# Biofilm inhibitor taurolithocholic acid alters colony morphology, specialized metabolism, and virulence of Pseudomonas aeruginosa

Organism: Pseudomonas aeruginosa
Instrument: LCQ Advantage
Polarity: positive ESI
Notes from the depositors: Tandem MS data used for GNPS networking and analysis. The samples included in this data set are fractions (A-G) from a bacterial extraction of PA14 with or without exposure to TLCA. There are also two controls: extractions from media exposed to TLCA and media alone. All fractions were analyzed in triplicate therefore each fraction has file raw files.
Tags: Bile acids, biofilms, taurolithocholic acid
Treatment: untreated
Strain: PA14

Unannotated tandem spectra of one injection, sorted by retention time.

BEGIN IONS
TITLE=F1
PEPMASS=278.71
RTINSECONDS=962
279.08 368
264.50 267
260.86 66
244.91 74
233.09 41
231.51 44
214.49 121
204.68 999
166.88 96
148.97 669
142.79 212
135.04 122
END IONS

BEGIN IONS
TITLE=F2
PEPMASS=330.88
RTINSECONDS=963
330.88 51
328.59 55
313.00 145
312.26 148
298.73 50
294.97 999
277.07 110
259.14 67
254.70 49
252.72 104
184.90 246
182.17 91
166.72 34
END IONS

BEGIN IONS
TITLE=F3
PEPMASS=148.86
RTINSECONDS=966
149.16 59
134.62 720
133.71 82
130.80 199
129.76 80
119.76 68
116.62 999
115.85 155
104.72 168
84.75 33
END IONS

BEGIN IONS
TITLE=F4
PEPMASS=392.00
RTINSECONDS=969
279.70 85
278.75 726
277.95 49
260.47 179
180.75 37
166.73 531
150.10 56
149.01 999
112.65 31
END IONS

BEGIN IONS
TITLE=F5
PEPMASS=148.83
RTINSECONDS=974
149.11 104
136.10 33
134.48 583
130.95 62
129.84 40
116.56 999
92.83 33
85.12 46
58.35 43
END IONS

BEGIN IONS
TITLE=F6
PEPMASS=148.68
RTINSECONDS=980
148.36 87
134.44 373
133.35 50
130.69 87
121.00 55
118.95 30
116.66 999
113.35 61
72.77 49
END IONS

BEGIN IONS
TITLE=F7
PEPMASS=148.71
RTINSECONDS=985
134.60 325
129.89 70
116.73 999
116.10 143
109.14 45
101.73 139
84.82 40
74.91 31
END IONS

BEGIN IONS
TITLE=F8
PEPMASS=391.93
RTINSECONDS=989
279.83 38
278.69 745
260.43 256
166.73 570
162.97 33
148.97 999
112.49 44
END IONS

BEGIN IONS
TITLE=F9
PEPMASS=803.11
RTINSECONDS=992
777.22 114
757.15 167
730.41 999
686.80 296
678.02 318
526.22 128
END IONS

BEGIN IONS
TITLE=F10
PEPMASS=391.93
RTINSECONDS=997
278.73 626
277.79 61
260.71 66
260.11 91
166.76 457
150.13 32
148.98 999
END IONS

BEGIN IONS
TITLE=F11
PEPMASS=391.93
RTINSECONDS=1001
279.75 35
278.76 804
260.43 200
259.19 34
180.70 32
166.75 437
163.20 35
149.95 33
148.97 999
END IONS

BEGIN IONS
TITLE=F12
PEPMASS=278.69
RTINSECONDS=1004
278.98 385
261.24 51
260.56 435
250.53 34
231.69 93
222.89 139
205.38 114
204.59 999
151.84 124
148.83 166
114.90 44
END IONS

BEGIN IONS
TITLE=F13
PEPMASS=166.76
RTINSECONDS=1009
166.62 336
152.62 660
148.87 130
134.73 999
133.38 36
120.51 40
119.84 256
76.48 41
END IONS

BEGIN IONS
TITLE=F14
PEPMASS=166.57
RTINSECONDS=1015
166.69 249
152.49 999
151.64 41
148.69 215
134.70 679
133.67 172
121.44 40
119.98 356
106.85 54
104.95 53
56.89 46
END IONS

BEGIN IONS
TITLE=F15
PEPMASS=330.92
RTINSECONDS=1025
312.92 390
307.59 75
295.03 999
280.45 83
276.85 212
244.41 55
210.86 54
203.00 51
184.75 37
182.78 80
164.82 38
END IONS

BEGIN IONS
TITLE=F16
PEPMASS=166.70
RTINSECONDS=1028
166.73 189
152.48 999
149.05 145
134.67 756
119.72 70
END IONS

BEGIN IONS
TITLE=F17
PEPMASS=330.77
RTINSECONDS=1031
330.41 94
320.75 75
312.82 999
311.16 80
301.34 286
294.94 885
284.38 118
283.06 34
276.94 154
269.14 52
248.90 123
232.95 115
184.81 76
182.89 168
175.26 35
138.77 35
131.79 50
END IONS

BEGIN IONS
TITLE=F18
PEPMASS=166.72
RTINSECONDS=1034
166.61 128
152.60 342
149.74 45
148.83 219
134.64 999
133.64 46
119.86 74
74.56 51
END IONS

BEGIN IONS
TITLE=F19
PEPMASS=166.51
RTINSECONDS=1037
166.65 306
152.58 645
151.70 49
148.81 301
134.80 999
133.75 280
124.78 52
120.00 352
106.80 78
92.76 58
END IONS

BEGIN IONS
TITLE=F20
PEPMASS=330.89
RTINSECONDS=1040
314.08 315
312.79 685
311.79 41
300.83 177
298.36 63
294.94 999
277.12 92
270.07 60
269.06 125
210.86 35
203.09 32
184.68 65
182.60 122
175.03 70
156.59 45
152.66 70
147.02 105
END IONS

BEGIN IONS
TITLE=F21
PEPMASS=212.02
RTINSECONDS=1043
212.09 148
194.49 999
192.97 69
176.82 54
168.83 49
164.85 141
149.76 115
149.03 237
146.75 91
141.08 31
110.70 198
END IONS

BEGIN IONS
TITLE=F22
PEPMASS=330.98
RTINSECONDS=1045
316.70 50
312.96 284
298.65 65
295.09 999
277.30 58
261.93 115
208.23 75
184.60 130
155.93 65
146.87 42
END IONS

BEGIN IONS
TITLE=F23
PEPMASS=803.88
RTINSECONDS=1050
782.23 120
759.44 108
720.19 78
710.88 40
655.16 151
520.32 46
476.93 78
465.54 100
448.34 39
413.08 999
356.07 49
300.51 37
END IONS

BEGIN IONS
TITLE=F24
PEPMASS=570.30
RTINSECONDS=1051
556.37 590
515.18 811
493.93 502
491.76 56
484.99 114
476.63 397
468.92 150
443.08 89
436.09 542
412.96 588
408.49 402
356.63 999
348.14 215
341.91 52
328.20 463
296.37 250
228.12 276
END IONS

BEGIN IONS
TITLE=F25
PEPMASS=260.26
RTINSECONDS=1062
260.24 999
252.93 20
250.56 41
244.85 16
242.79 27
242.01 5
236.26 12
227.75 11
214.90 10
184.86 27
182.69 30
112.09 25
88.09 7
END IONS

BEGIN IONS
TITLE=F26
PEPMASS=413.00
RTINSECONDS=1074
413.06 999
394.64 116
387.20 41
384.66 23
381.06 24
367.41 18
343.17 17
301.90 49
300.90 392
292.76 19
245.88 31
202.35 45
188.27 66
END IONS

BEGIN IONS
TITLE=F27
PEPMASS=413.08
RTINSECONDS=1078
413.06 999
398.62 12
396.99 12
395.99 22
394.70 8
393.92 19
389.09 22
386.80 11
385.20 14
383.56 40
380.93 19
376.84 69
375.82 20
348.77 25
341.91 17
318.22 24
313.89 38
301.93 84
300.76 147
267.15 19
189.85 10
188.32 47
END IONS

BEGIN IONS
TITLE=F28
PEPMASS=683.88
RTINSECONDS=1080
488.89 42
460.47 146
444.68 67
429.41 37
428.74 999
372.61 311
359.17 44
358.46 990
356.66 51
354.88 147
354.25 50
341.65 79
340.71 103
329.59 115
299.66 61
281.03 38
237.88 33
END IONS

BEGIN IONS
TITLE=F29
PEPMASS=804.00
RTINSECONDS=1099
802.32 40
772.18 49
757.09 130
745.21 63
740.66 127
607.10 76
413.66 154
413.01 999
END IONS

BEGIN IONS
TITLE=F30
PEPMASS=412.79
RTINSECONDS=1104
413.08 999
397.02 105
394.67 19
384.61 68
383.14 9
368.56 60
367.01 27
355.73 15
348.70 24
300.77 273
284.05 54
282.67 32
260.68 22
233.74 56
202.23 32
184.95 15
170.59 52
END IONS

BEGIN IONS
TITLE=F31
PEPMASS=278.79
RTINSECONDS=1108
278.61 603
276.70 125
269.52 434
264.20 664
246.83 401
234.83 85
218.90 298
204.45 999
202.39 100
198.40 126
195.08 57
178.60 68
166.94 934
166.33 443
148.89 546
END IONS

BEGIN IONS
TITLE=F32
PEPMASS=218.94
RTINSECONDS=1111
219.11 418
216.65 70
208.69 38
202.97 999
200.98 203
200.01 102
190.24 187
186.78 34
174.68 74
172.86 40
147.00 115
END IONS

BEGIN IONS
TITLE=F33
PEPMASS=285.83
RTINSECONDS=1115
286.07 999
275.02 72
271.10 71
268.89 243
266.60 56
220.89 67
211.56 39
207.96 92
189.01 39
120.69 75
107.27 28
END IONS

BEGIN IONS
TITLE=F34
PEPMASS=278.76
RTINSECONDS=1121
271.07 65
264.75 32
262.89 63
259.55 35
227.15 49
204.31 108
180.86 36
166.61 999
165.89 34
165.04 69
148.99 590
131.63 53
115.79 35
END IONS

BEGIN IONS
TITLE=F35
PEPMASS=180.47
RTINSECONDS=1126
180.79 182
162.69 999
150.94 34
149.32 94
148.61 58
147.54 80
122.90 168
106.82 97
105.78 118
END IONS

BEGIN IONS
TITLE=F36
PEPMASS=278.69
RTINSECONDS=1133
278.71 302
252.29 75
233.53 58
205.31 39
204.63 457
180.98 68
166.74 999
148.95 462
112.50 38
END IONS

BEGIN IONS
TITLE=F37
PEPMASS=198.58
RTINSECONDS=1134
198.69 85
184.68 819
180.98 999
169.72 244
166.41 506
163.24 194
136.91 48
134.71 145
111.88 104
84.74 128
END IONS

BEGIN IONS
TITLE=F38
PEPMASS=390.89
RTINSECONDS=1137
278.70 744
260.50 102
259.73 35
180.69 43
166.73 633
163.02 31
149.00 999
112.59 32
END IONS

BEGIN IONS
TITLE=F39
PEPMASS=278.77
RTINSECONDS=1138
278.91 49
268.58 67
264.85 97
264.23 126
234.65 62
232.54 75
204.64 568
202.76 87
180.61 44
166.71 999
149.04 662
140.60 47
120.97 74
END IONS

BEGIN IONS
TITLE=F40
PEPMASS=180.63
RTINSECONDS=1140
180.58 453
166.57 598
165.40 92
164.50 327
162.86 999
161.23 99
149.40 252
148.76 959
138.60 206
122.83 535
119.77 91
104.70 105
58.71 100
END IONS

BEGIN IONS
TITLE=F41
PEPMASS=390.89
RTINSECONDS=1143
278.70 694
260.51 120
166.76 558
148.98 999
112.46 34
END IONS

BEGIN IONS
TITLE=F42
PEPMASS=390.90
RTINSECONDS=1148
278.71 779
260.88 46
260.26 142
166.74 516
163.01 39
148.97 999
112.66 30
END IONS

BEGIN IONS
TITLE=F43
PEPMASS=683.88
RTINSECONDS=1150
671.65 35
650.90 61
595.08 70
460.68 331
428.86 999
386.02 103
385.16 55
372.45 114
370.98 41
358.41 658
356.64 86
354.70 222
324.93 57
298.53 119
291.74 54
268.98 106
267.03 168
240.86 61
END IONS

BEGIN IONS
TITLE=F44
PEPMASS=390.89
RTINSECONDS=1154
278.75 578
260.55 146
180.69 59
166.77 516
148.98 999
112.60 39
END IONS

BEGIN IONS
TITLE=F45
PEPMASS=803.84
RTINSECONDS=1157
780.14 171
739.96 34
684.94 54
576.42 193
413.03 999
388.93 67
298.80 42
END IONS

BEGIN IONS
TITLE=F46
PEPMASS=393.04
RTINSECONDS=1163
376.00 39
356.63 58
280.73 182
279.71 686
278.70 303
262.21 38
261.42 191
260.34 101
167.82 187
166.72 562
150.99 36
150.04 616
148.98 999
112.78 108
END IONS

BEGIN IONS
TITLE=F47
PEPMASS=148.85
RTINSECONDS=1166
148.52 157
134.41 220
133.69 46
116.63 999
104.92 32
END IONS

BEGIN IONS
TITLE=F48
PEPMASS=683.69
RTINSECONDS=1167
651.31 147
597.46 109
582.50 233
552.18 146
470.10 58
460.50 333
428.85 658
390.03 75
386.51 136
372.80 146
358.29 999
354.92 229
353.77 51
325.01 355
284.56 81
210.90 61
END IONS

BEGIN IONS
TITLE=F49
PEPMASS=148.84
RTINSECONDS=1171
148.96 69
134.36 334
131.05 74
129.91 86
116.52 999
105.77 51
104.90 38
101.72 114
84.70 48
END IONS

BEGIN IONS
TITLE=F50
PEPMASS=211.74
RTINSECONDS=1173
200.64 211
194.93 86
192.93 252
190.93 265
178.94 158
169.80 65
165.06 39
164.41 77
152.92 40
150.94 144
149.98 37
148.91 999
134.69 127
END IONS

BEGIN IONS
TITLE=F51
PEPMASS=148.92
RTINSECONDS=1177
148.72 313
134.56 999
130.78 83
129.84 159
116.63 903
112.67 76
106.95 58
102.51 44
101.59 70
END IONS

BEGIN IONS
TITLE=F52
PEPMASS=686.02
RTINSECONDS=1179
669.72 89
604.03 69
489.26 179
462.21 81
446.95 77
444.69 95
430.86 540
429.87 921
428.77 999
402.09 64
374.65 148
372.46 72
360.44 91
359.57 867
358.53 567
356.69 283
354.67 64
300.67 95
298.86 69
285.36 276
284.20 242
224.86 150
END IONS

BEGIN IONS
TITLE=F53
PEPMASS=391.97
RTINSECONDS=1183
278.64 801
260.42 225
180.60 39
166.75 542
162.92 44
148.98 999
112.66 38
END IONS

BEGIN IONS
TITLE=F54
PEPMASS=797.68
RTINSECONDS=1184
789.46 999
779.12 48
764.93 94
752.75 279
587.91 286
463.61 138
END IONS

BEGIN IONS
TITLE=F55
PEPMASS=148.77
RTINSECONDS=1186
148.46 183
134.43 373
130.79 61
129.90 50
116.58 999
END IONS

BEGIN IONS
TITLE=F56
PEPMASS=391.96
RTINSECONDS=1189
278.76 661
260.48 196
180.67 57
166.72 464
162.95 32
148.98 999
END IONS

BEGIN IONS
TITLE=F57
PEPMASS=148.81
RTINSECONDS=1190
148.74 104
134.58 747
133.48 131
130.94 63
130.10 54
120.94 46
119.85 59
116.48 999
92.98 114
84.64 113
END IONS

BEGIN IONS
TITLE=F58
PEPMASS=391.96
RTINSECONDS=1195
278.67 623
276.95 34
260.49 190
166.74 520
148.99 999
112.48 37
END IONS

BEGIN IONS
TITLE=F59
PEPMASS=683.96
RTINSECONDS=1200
666.45 96
619.98 66
604.72 49
572.03 39
471.97 44
428.80 999
402.91 78
386.48 51
372.53 256
358.41 779
356.59 39
354.53 176
342.62 35
300.28 42
298.79 98
298.18 44
267.06 34
252.71 59
238.70 33
END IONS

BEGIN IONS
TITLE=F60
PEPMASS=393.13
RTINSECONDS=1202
364.47 34
323.83 30
280.81 147
279.72 559
278.80 362
261.61 168
260.83 160
259.65 80
234.29 38
181.44 64
180.58 94
168.74 35
167.73 296
166.70 518
163.65 51
151.07 81
150.03 863
148.98 999
120.80 34
113.33 105
END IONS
